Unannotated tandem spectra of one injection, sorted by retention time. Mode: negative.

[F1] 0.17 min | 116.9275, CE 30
```text
73.0285 = 1;
99.9247 = 10;
116.9276 = 100
```

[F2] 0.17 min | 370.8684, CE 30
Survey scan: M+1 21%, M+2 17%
```text
274.8804 = 2;
292.8912 = 2;
352.8578 = 23;
370.8684 = 100
```

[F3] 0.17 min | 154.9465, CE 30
```text
58.9834 = 2;
59.0127 = 100;
59.0413 = 1;
136.9358 = 4;
154.9465 = 32
```

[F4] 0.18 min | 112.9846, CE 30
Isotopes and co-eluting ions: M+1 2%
```text
68.9946 = 100;
112.9846 = 8
```

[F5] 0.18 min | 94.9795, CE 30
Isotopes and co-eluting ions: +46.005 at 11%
```text
76.9252 = 2;
76.9689 = 100;
77.0115 = 1;
79.9563 = 4;
94.9796 = 59
```

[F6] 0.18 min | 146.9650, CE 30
```text
61.9558 = 1;
61.9873 = 100;
146.9651 = 2
```

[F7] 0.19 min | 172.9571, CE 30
```text
76.9688 = 1;
154.9465 = 100;
172.9572 = 14
```

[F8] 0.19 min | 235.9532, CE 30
```text
59.0127 = 14;
61.9872 = 100;
191.9832 = 2;
217.9092 = 17
```

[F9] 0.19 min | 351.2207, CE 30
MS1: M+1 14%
```text
59.0127 = 1;
86.0291 = 1;
116.9275 = 3;
252.8986 = 1;
254.9682 = 1;
255.2328 = 100;
269.2126 = 7;
269.2487 = 9;
273.0506 = 1;
274.8808 = 20;
275.8793 = 3;
283.2642 = 1;
290.8408 = 1;
292.8913 = 18;
293.8897 = 2;
307.8536 = 1;
308.8515 = 1;
314.8728 = 8;
332.8445 = 11
```

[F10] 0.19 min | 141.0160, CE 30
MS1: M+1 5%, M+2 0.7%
```text
58.9835 = 1;
59.0127 = 100;
114.0087 = 1;
141.0199 = 11
```

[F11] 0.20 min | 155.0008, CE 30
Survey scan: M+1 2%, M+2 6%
```text
59.0127 = 100;
136.9358 = 3
```

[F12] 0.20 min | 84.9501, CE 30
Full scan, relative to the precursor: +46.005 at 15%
```text
68.9552 = 3;
84.9501 = 100
```

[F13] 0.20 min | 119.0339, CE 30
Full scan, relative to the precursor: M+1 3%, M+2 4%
```text
61.9872 = 24;
70.9186 = 2;
71.0057 = 2;
79.9563 = 100;
84.1100 = 2;
94.0287 = 2
```

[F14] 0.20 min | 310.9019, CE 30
```text
232.9243 = 2;
274.8808 = 100;
292.8913 = 58
```

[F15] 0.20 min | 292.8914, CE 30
```text
232.9245 = 15;
274.8809 = 100;
292.8914 = 23
```

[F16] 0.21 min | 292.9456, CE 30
```text
232.9244 = 17;
274.8809 = 100
```

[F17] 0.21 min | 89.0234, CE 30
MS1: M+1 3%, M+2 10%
```text
60.9920 = 1;
71.0127 = 3;
81.8705 = 1;
87.0077 = 1;
89.0234 = 100
```

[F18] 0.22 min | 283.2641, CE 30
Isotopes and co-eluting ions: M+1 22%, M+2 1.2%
```text
283.1106 = 1;
283.2642 = 100
```

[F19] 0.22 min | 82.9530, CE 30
```text
66.9581 = 4;
82.9531 = 100
```

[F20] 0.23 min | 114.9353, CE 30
```text
59.0127 = 1;
71.0127 = 1;
71.0491 = 1;
97.9303 = 3;
114.9352 = 100
```

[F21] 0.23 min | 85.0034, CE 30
```text
68.9551 = 29;
85.0032 = 100
```

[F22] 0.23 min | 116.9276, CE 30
```text
73.0284 = 1;
99.9247 = 10;
116.9276 = 100
```

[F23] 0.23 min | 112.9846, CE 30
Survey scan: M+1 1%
```text
68.9575 = 2;
68.9947 = 100;
69.0310 = 1;
112.9847 = 8
```

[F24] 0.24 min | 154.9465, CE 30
```text
58.9834 = 2;
59.0127 = 100;
59.0411 = 1;
59.0430 = 1;
136.9357 = 2;
154.9465 = 34
```

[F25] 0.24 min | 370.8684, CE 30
```text
274.8804 = 2;
292.8914 = 2;
334.8447 = 1;
352.8578 = 23;
370.8684 = 100
```

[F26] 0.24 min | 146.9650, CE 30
```text
61.9557 = 3;
61.9872 = 100;
62.0179 = 1;
62.0198 = 1;
146.9649 = 3
```

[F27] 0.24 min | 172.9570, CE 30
```text
76.9689 = 1;
154.9465 = 100;
172.9571 = 14
```

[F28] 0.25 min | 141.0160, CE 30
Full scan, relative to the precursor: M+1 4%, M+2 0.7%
```text
58.9834 = 1;
59.0127 = 100;
141.0199 = 14
```

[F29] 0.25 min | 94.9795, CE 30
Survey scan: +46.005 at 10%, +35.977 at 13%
```text
76.9690 = 100;
79.9563 = 4;
94.9796 = 62
```

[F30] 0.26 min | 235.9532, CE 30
```text
59.0128 = 14;
61.9873 = 100;
191.9834 = 2;
217.9091 = 16
```

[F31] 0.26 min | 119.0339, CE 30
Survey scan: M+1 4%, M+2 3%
```text
52.9581 = 2;
61.9872 = 21;
79.9563 = 100;
85.8839 = 2;
88.1114 = 2;
88.9682 = 2;
93.0334 = 2;
94.0289 = 2;
110.9535 = 2
```

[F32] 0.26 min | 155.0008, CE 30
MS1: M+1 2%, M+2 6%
```text
58.9834 = 2;
59.0127 = 100;
59.0430 = 1;
136.9358 = 3
```

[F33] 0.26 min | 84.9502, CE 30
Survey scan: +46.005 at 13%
```text
68.9552 = 3;
84.9502 = 100
```

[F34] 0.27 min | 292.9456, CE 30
```text
232.9243 = 16;
274.8808 = 100
```

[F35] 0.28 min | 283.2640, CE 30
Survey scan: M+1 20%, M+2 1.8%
```text
282.9560 = 1;
283.1106 = 2;
283.2641 = 100
```

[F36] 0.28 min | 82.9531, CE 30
```text
66.9582 = 4;
82.9531 = 100
```

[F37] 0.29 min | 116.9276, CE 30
```text
73.0285 = 1;
99.9248 = 10;
116.9276 = 100
```

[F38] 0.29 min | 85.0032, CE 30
```text
68.9552 = 33;
85.0032 = 100
```

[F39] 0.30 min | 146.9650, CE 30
```text
57.9745 = 1;
61.9558 = 2;
61.9872 = 100;
62.0179 = 1;
62.0197 = 1;
146.9650 = 2
```

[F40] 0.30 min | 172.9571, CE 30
```text
76.9689 = 1;
154.8218 = 1;
154.9465 = 100;
172.9572 = 13
```

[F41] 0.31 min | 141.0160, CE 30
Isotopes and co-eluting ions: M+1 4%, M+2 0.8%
```text
53.9558 = 1;
58.9834 = 2;
59.0127 = 100;
59.0428 = 2;
64.0587 = 1;
128.0985 = 1;
141.0197 = 15
```

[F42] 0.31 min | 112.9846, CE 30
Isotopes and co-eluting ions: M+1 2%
```text
68.9946 = 100;
112.9845 = 8
```

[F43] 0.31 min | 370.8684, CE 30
```text
274.8803 = 2;
292.8914 = 2;
334.8458 = 1;
352.8578 = 24;
370.8684 = 100
```

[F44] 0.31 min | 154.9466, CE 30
```text
58.9834 = 1;
59.0127 = 100;
136.9358 = 3;
154.9465 = 33
```

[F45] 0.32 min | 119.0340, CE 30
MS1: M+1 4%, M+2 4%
```text
54.8331 = 3;
55.4712 = 2;
59.2026 = 2;
61.9872 = 21;
65.5450 = 2;
67.6173 = 3;
79.9563 = 100;
83.8352 = 2;
94.0288 = 5
```

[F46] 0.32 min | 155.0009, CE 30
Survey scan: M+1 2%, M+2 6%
```text
58.9834 = 2;
59.0127 = 100;
136.9358 = 3
```

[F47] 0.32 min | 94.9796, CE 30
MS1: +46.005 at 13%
```text
76.9690 = 100;
79.9563 = 4;
94.9796 = 58
```

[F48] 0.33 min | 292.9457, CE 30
```text
232.9244 = 16;
274.8809 = 100
```

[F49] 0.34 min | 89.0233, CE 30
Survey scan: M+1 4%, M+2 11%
```text
71.0127 = 2;
87.0077 = 2;
89.0234 = 100
```

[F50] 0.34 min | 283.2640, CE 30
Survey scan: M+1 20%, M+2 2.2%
```text
283.1103 = 1;
283.2641 = 100
```

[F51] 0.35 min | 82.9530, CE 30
```text
66.9581 = 4;
82.9531 = 100
```

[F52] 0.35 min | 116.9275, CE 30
```text
99.9247 = 10;
116.9275 = 100
```

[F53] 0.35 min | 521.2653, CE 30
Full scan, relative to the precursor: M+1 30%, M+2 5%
```text
220.0973 = 1;
458.2696 = 3;
475.2715 = 1;
521.2656 = 100
```

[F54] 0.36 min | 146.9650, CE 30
```text
61.9557 = 2;
61.9872 = 100;
62.0179 = 1;
146.9651 = 2
```

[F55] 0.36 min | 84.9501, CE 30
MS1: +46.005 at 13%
```text
57.9923 = 1;
68.9552 = 3;
84.9501 = 100
```

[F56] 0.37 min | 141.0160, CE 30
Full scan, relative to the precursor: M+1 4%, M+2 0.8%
```text
58.9832 = 1;
59.0127 = 100;
121.1101 = 1;
141.0199 = 15
```

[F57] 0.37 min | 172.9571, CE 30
```text
154.8217 = 1;
154.9464 = 100;
172.9571 = 14
```

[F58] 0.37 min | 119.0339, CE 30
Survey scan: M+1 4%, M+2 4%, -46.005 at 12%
```text
61.9872 = 21;
67.9442 = 3;
72.0397 = 2;
79.9563 = 100;
93.0334 = 4;
94.0288 = 4
```

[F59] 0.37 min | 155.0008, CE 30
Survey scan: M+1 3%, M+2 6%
```text
58.9834 = 2;
59.0128 = 100;
136.9358 = 3
```

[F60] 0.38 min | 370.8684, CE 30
```text
233.1182 = 1;
274.8807 = 2;
292.8913 = 2;
334.8454 = 1;
352.8578 = 26;
370.8684 = 100
```

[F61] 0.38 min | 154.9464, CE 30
```text
59.0127 = 100;
136.9359 = 2;
154.9465 = 35
```

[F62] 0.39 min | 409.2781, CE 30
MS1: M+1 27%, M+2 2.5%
```text
390.8134 = 1;
409.2776 = 100
```

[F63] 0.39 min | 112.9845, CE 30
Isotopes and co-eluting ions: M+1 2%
```text
68.9572 = 1;
68.9946 = 100;
69.0308 = 1;
112.9845 = 8
```

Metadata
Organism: Mus musculus
Acquired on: Thermo Q Exactive HF-X Orbitrap
This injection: method: HILIC negative mode; treatment: fasting 18 h; genotype: hepatic Pptc7 knockout; extract: acetonitrile/methanol/water 4/4/2; material: Liver; chromatography: HILIC; Merck ZIC-HILIC (2.1x100 mm, 3.5 μm)
Dataset: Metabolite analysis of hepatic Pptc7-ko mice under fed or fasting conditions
